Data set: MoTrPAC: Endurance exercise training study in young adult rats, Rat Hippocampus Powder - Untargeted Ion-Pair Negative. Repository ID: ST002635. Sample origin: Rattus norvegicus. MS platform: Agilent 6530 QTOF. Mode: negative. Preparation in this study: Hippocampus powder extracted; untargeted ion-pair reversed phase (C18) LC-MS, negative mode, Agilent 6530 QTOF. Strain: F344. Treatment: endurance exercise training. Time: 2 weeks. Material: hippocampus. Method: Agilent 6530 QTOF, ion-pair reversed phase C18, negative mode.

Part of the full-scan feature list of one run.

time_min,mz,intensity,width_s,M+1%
14.91,949.166,1.8e3,9,-
14.91,435.211,1.7e3,7,-
14.91,852.475,1.4e3,9,-
14.91,1091.623,1.1e3,6,-
14.91,843.312,1.1e3,8,-
14.93,876.498,1.4e3,4,-
14.94,1049.561,2.8e3,6,-
14.94,714.296,2.8e3,14,55
14.94,1067.610,2.7e3,12,69
14.94,303.233,2.4e3,7,-
14.94,708.350,2.3e3,7,-
14.94,552.274,2.0e3,7,-
14.94,1071.544,1.4e3,11,-
14.94,452.279,1.2e3,6,-
14.94,689.288,1.2e3,11,-
14.98,582.282,4.2e3,13,-
14.98,1052.337,3.9e3,10,-
14.98,446.288,2.9e3,5,25
14.98,1025.564,2.0e3,7,69
14.98,495.297,1.8e3,10,-
14.98,664.289,1.7e3,13,-
14.98,552.326,1.1e3,9,-
14.98,587.265,1.1e3,10,-
14.99,684.350,4.3e3,9,33
14.99,687.327,4.1e3,9,-
14.99,327.195,4.1e3,7,-
14.99,860.253,3.1e3,15,33
14.99,494.297,3.1e3,30,-
14.99,775.276,2.9e3,15,-
14.99,647.323,2.5e3,12,-
14.99,568.335,2.5e3,7,-
14.99,1043.611,2.4e3,7,-
14.99,755.211,2.3e3,14,-
14.99,942.103,2.2e3,6,-
14.99,945.231,1.7e3,9,-
14.99,722.405,1.4e3,9,65
14.99,1030.209,1.3e3,15,-
14.99,585.343,1.2e3,6,-
14.99,667.261,1.2e3,6,-
14.99,1054.344,1.1e3,8,-
14.99,1148.653,1.1e3,5,-
15.01,570.286,3.2e3,19,-
15.01,612.361,3.0e3,6,-
15.01,470.262,2.9e3,26,-
15.01,656.267,2.7e3,6,58
15.01,544.281,1.9e3,4,-
15.01,493.337,1.9e3,30,-
15.01,691.298,1.6e3,7,46
15.01,457.236,1.6e3,11,-
15.01,475.328,1.4e3,14,-
15.01,476.278,1.3e3,8,-
15.03,656.418,3.5e3,6,-
15.03,497.316,1.8e3,26,-
15.03,727.376,1.3e3,7,-
15.03,543.304,1.1e3,7,-
15.04,1181.725,4.8e3,7,63
15.04,679.248,3.0e3,6,-
15.04,764.222,2.0e3,8,-
15.04,1053.625,1.9e3,7,-
15.04,378.241,1.8e3,12,-
15.04,1094.675,1.8e3,6,-
15.04,882.535,1.3e3,10,-
15.04,540.335,1.3e3,6,-
15.04,349.206,1.1e3,6,-
15.06,1096.649,4.8e3,7,-
15.06,1137.699,3.7e3,7,69
15.06,591.292,3.6e3,6,40
15.06,362.237,3.4e3,5,26
15.06,559.306,2.7e3,3,-
15.06,1049.647,1.8e3,7,-
15.06,868.562,1.6e3,6,-
15.06,1098.655,1.1e3,12,-
15.08,337.205,3.8e3,4,-
15.08,594.133,2.8e3,5,-
15.08,568.254,2.7e3,7,-
15.08,679.303,1.9e3,4,-
15.08,667.623,1.8e3,5,-
15.08,491.324,1.5e3,9,-
15.08,472.004,1.5e3,25,-
15.08,471.263,1.2e3,13,-
15.08,683.297,1.2e3,7,-
15.08,849.065,1.2e3,5,-
15.11,484.239,2.2e3,6,-
15.11,711.331,1.7e3,7,-
15.11,608.295,1.0e3,8,-
15.13,496.273,3.6e3,9,-
15.13,327.171,3.6e3,4,-
15.13,470.225,2.5e3,4,-
15.13,297.130,2.4e3,4,-
15.13,810.536,2.2e3,4,-
15.13,480.273,1.9e3,4,-
15.13,603.304,1.9e3,4,-
15.13,460.271,1.8e3,4,-
15.13,822.549,1.8e3,4,55
15.13,453.247,1.4e3,4,-
15.13,584.304,1.3e3,4,-
15.13,627.318,1.2e3,4,-
15.14,1067.105,4.6e3,4,28
15.14,1137.545,3.4e3,4,63
15.14,679.194,3.2e3,4,-
15.14,956.046,3.0e3,4,52
15.14,607.215,2.8e3,4,-
15.14,341.175,2.4e3,4,-
15.14,724.246,2.3e3,4,-
15.14,594.086,2.1e3,4,-
15.14,595.224,2.1e3,4,-
15.14,826.724,2.1e3,4,-
15.14,388.223,1.9e3,4,-
15.14,679.059,1.6e3,4,-
15.14,575.330,1.6e3,4,-
15.14,468.993,1.6e3,4,-
15.14,631.287,1.6e3,4,-
15.14,983.135,1.5e3,6,-
15.14,1049.588,1.5e3,4,-
15.14,714.167,1.5e3,4,-
15.14,1005.547,1.5e3,4,57
15.14,1017.542,1.4e3,4,-
15.14,708.355,1.3e3,4,-
15.14,806.243,1.2e3,4,-
15.14,471.969,1.1e3,4,-
15.14,386.996,1.1e3,4,-
15.14,312.148,1.1e3,4,-
15.14,486.838,1.1e3,4,-
15.14,803.268,1.1e3,4,-
15.14,809.219,1.1e3,4,-
15.16,572.261,4.9e3,4,34
15.16,834.468,4.0e3,4,67
15.16,424.145,3.9e3,4,-
15.16,381.203,3.3e3,4,-
15.16,1152.075,3.0e3,4,-
15.16,509.115,2.6e3,4,-
15.16,591.245,2.5e3,4,-
15.16,721.275,2.3e3,4,-
15.16,730.565,2.1e3,4,-
15.16,741.753,2.0e3,4,-
15.16,401.869,1.2e3,4,-
15.16,787.552,1.1e3,4,-
15.16,474.940,1.1e3,4,-
15.16,668.574,1.1e3,4,-
15.21,432.218,3.0e3,8,-
15.21,469.284,2.6e3,5,-
15.21,716.257,2.6e3,5,31
15.21,911.765,2.6e3,4,-
15.21,496.313,2.5e3,5,-
15.21,425.258,2.3e3,4,-
15.21,971.189,1.6e3,5,-
15.21,589.390,1.4e3,16,-
15.21,469.029,1.3e3,5,-
15.21,604.405,1.3e3,5,-
15.21,733.227,1.3e3,5,-
15.21,723.382,1.2e3,11,-
15.21,459.351,1.2e3,6,-
15.21,713.348,1.0e3,5,-
15.23,924.372,4.7e3,5,43
15.23,527.336,3.4e3,6,-
15.23,526.298,3.2e3,6,-
15.23,648.250,2.5e3,5,-
15.23,543.328,2.4e3,6,-
15.23,886.212,1.8e3,5,-
15.23,549.321,1.8e3,5,-
15.23,502.296,1.4e3,4,-
15.23,818.205,1.4e3,6,-
15.23,472.004,1.1e3,19,-
15.23,697.432,1.0e3,5,-
15.23,709.370,1.0e3,7,-
15.24,923.246,4.7e3,6,47
15.24,673.369,3.8e3,6,48
15.24,1008.224,3.8e3,5,32
15.24,481.331,3.4e3,4,35
15.24,1104.682,3.2e3,5,65
15.24,560.298,2.4e3,5,-
15.24,1189.662,2.2e3,4,-
15.24,1093.201,2.2e3,6,-
15.24,1178.177,2.2e3,5,-
15.24,801.235,2.1e3,6,-
15.24,513.310,2.0e3,5,-
15.24,750.318,2.0e3,5,-
15.24,999.642,1.6e3,4,-
15.24,460.286,1.5e3,5,-
15.24,461.363,1.5e3,8,-
15.24,141.017,1.3e3,19,-
15.24,760.431,1.3e3,5,-
15.24,390.313,1.1e3,16,-
15.24,401.897,1.1e3,6,-
15.26,461.292,4.0e3,12,34
15.26,687.385,3.7e3,8,47
15.26,568.327,2.5e3,9,-
15.26,458.350,2.4e3,7,-
15.26,622.234,2.3e3,9,-
15.26,652.381,1.5e3,10,-
15.26,744.371,1.3e3,4,-
15.26,1026.320,1.3e3,6,66
15.26,566.346,1.3e3,6,-
15.26,566.501,1.1e3,7,-
15.26,758.345,1.1e3,5,-
15.28,534.282,3.8e3,5,27
15.28,1019.650,3.0e3,7,48
15.28,1041.635,2.0e3,7,38
15.28,707.211,1.4e3,8,-
15.28,1068.189,1.4e3,15,-
15.28,665.417,1.2e3,6,-
15.28,720.400,1.2e3,9,69
15.28,1117.564,1.2e3,6,-
15.28,975.629,1.1e3,11,-
15.28,1160.673,1.1e3,14,-
15.29,1166.690,3.3e3,9,46
15.29,684.410,2.7e3,8,53
15.29,748.550,2.2e3,13,-
15.29,1023.643,2.0e3,7,63
15.29,670.393,2.0e3,8,-
15.29,727.414,1.6e3,8,-
15.29,1033.590,1.2e3,6,-
15.29,610.314,1.1e3,17,-
15.31,721.328,5.1e3,8,37
15.31,312.179,5.0e3,7,-
15.31,1134.656,4.3e3,7,55
15.31,1122.665,4.3e3,7,61
15.31,309.205,4.2e3,7,35
15.31,540.333,3.2e3,7,27
15.31,950.387,2.9e3,6,62
15.31,1119.689,2.8e3,6,47
15.31,970.135,2.7e3,6,-
15.31,1131.679,2.5e3,8,63
15.31,528.474,2.3e3,15,-
15.31,807.510,2.2e3,6,-
15.31,804.537,2.2e3,6,68
15.31,472.234,2.2e3,6,-
15.31,394.183,2.1e3,6,-
15.31,1163.706,2.0e3,8,-
15.31,391.209,1.9e3,8,-
15.31,806.500,1.8e3,7,-
15.31,820.518,1.6e3,9,-
15.31,455.411,1.5e3,5,-
15.31,891.282,1.4e3,8,-
15.31,277.217,1.3e3,6,-
15.31,473.212,1.2e3,7,-
15.31,772.551,1.2e3,6,-
15.31,616.290,1.2e3,8,-
15.31,892.493,1.2e3,4,-
15.33,718.353,4.1e3,9,44
15.33,1067.186,3.5e3,12,-
15.33,143.992,3.3e3,14,-
15.33,806.305,2.4e3,9,46
15.33,809.279,2.3e3,9,43
15.33,664.417,2.2e3,8,-
15.33,351.220,1.8e3,5,-
15.33,441.205,1.7e3,4,-
15.33,1126.693,1.7e3,7,48
15.33,112.986,1.5e3,12,-
15.33,613.292,1.4e3,12,-
15.33,529.477,1.4e3,14,-
15.33,568.341,1.3e3,11,-
15.33,800.356,1.0e3,9,-
15.34,724.302,4.3e3,9,35
15.34,1038.643,4.1e3,8,52
15.34,1082.668,2.6e3,6,45
15.34,803.330,1.9e3,12,-
15.34,1152.628,1.4e3,13,-
15.34,979.693,1.4e3,8,-
15.34,982.671,1.1e3,10,65
15.36,1030.353,4.7e3,9,39
15.36,1045.665,3.6e3,6,58
15.36,484.364,3.0e3,7,-
15.36,569.344,2.0e3,11,-
15.36,585.414,1.9e3,8,52
15.36,1067.648,1.6e3,6,66
15.36,1052.335,1.5e3,10,-
15.36,699.387,1.1e3,8,-
15.36,571.340,1.1e3,12,-
15.38,973.625,4.7e3,13,68
15.38,1152.164,2.5e3,13,37
15.38,1058.603,2.0e3,7,79
15.38,435.253,1.4e3,12,-
15.38,624.320,1.3e3,7,-
15.38,444.334,1.3e3,8,-
15.38,161.093,1.2e3,13,-
15.38,894.256,1.2e3,11,-
15.38,506.290,1.0e3,6,-
15.39,814.483,4.7e3,6,39
15.39,572.317,3.9e3,8,49
15.39,648.249,3.2e3,7,23
15.39,418.317,3.0e3,7,-
15.39,482.301,1.8e3,3,-
15.39,570.334,1.6e3,30,-
15.39,358.242,1.5e3,5,-
15.39,864.544,1.4e3,6,-
15.39,566.357,1.2e3,10,-
15.39,742.272,1.2e3,9,-
15.39,469.029,1.1e3,12,-
15.41,1163.646,5.4e3,7,56
15.41,723.453,3.9e3,6,46
15.41,999.640,3.4e3,5,57
15.41,733.224,2.1e3,8,-
15.41,130.944,2.0e3,32,-
15.41,506.323,1.9e3,8,-
15.41,770.455,1.8e3,6,-
15.41,818.204,1.5e3,6,-
15.41,747.344,1.5e3,10,-
15.41,903.180,1.1e3,9,-
15.41,1071.679,1.0e3,5,59
15.43,818.512,4.5e3,7,44
15.43,1189.663,3.0e3,5,82
15.43,750.317,2.2e3,7,34
15.43,613.286,2.2e3,16,-
15.43,774.487,2.1e3,5,37
15.43,774.564,2.1e3,7,54
15.43,729.387,1.9e3,7,-
15.43,679.426,1.5e3,7,66
15.43,696.376,1.4e3,13,-
15.43,1101.708,1.3e3,6,77
15.44,1008.224,4.1e3,9,33
15.44,253.218,3.4e3,8,-
15.44,633.352,3.0e3,7,50
15.44,1093.201,2.9e3,10,44
15.44,358.296,1.9e3,8,-
15.44,395.247,1.9e3,4,-
15.44,618.308,1.1e3,7,-
15.46,655.472,4.2e3,5,49
15.46,511.305,3.3e3,7,-
15.46,630.376,2.1e3,10,-
15.46,933.559,1.7e3,7,50
15.46,730.385,1.5e3,7,-
15.46,603.438,1.2e3,6,-
15.46,648.364,1.1e3,7,-
15.48,677.454,4.8e3,5,-
15.48,821.434,4.7e3,5,42
15.48,678.457,3.6e3,4,-
15.48,683.458,3.4e3,7,42
15.48,491.239,3.3e3,5,38
15.48,494.213,2.9e3,6,-
15.48,984.151,2.8e3,6,34
15.48,1178.179,2.0e3,9,42
15.48,338.194,1.7e3,11,-
15.48,930.583,1.4e3,8,66
15.48,835.294,1.2e3,6,-
15.48,576.218,1.0e3,5,-
15.49,681.323,2.2e3,7,-
15.49,854.253,2.1e3,7,-
15.49,335.220,1.8e3,7,-
15.49,63.993,1.6e3,12,-
15.49,681.371,1.6e3,14,-
15.49,439.275,1.5e3,4,-
15.49,509.145,1.2e3,4,-
15.49,1120.669,1.0e3,4,-
15.51,769.276,2.2e3,7,-
15.51,497.187,1.7e3,6,-
15.51,725.322,1.5e3,9,-
15.51,1024.206,1.2e3,5,-
15.53,521.261,3.8e3,8,44
15.53,537.322,1.5e3,5,-
15.53,483.301,1.4e3,9,-
15.53,939.230,1.3e3,6,-
15.53,579.439,1.1e3,9,-
15.54,606.239,2.3e3,8,-
15.54,691.215,1.8e3,7,-
15.54,826.589,1.6e3,6,-
15.54,925.540,1.6e3,4,59
15.54,776.194,1.5e3,8,-
15.54,384.313,1.3e3,5,-
15.54,518.286,1.1e3,13,-
15.56,688.552,2.5e3,5,-
15.56,1040.657,2.3e3,5,55
15.56,762.505,1.5e3,6,59
15.56,883.543,1.4e3,6,-
15.56,971.866,1.4e3,9,-
15.56,495.299,1.3e3,25,-
15.56,882.611,1.3e3,16,-
15.56,906.582,1.1e3,5,-
15.56,881.415,1.1e3,5,-
15.56,527.324,1.1e3,8,-
15.58,549.243,4.7e3,7,28
15.58,485.144,4.6e3,7,22
15.58,796.436,4.1e3,6,44
15.58,558.260,3.9e3,6,26
15.58,799.410,3.4e3,5,43
15.58,558.167,3.1e3,6,27
15.58,634.221,2.5e3,5,-
15.58,726.392,2.3e3,5,-
15.58,793.461,2.0e3,6,-
15.58,422.262,1.9e3,12,-
15.58,1037.680,1.8e3,5,77
15.58,339.206,1.7e3,7,-
15.58,538.350,1.6e3,8,45
15.58,640.170,1.5e3,7,-
15.58,861.172,1.2e3,8,-
15.58,743.446,1.0e3,11,-
15.59,390.268,4.0e3,7,27
15.59,555.191,3.9e3,8,30
15.59,609.277,3.7e3,6,45
15.59,716.234,2.1e3,7,-
15.59,546.287,1.8e3,11,-
15.59,782.568,1.7e3,7,57
15.59,637.193,1.5e3,8,-
15.59,886.194,1.4e3,6,-
15.59,728.439,1.2e3,10,-
15.61,575.374,1.9e3,34,52
15.61,596.363,1.9e3,9,-
15.61,359.267,1.8e3,11,-
15.61,684.416,1.6e3,7,43
15.61,801.217,1.2e3,8,-
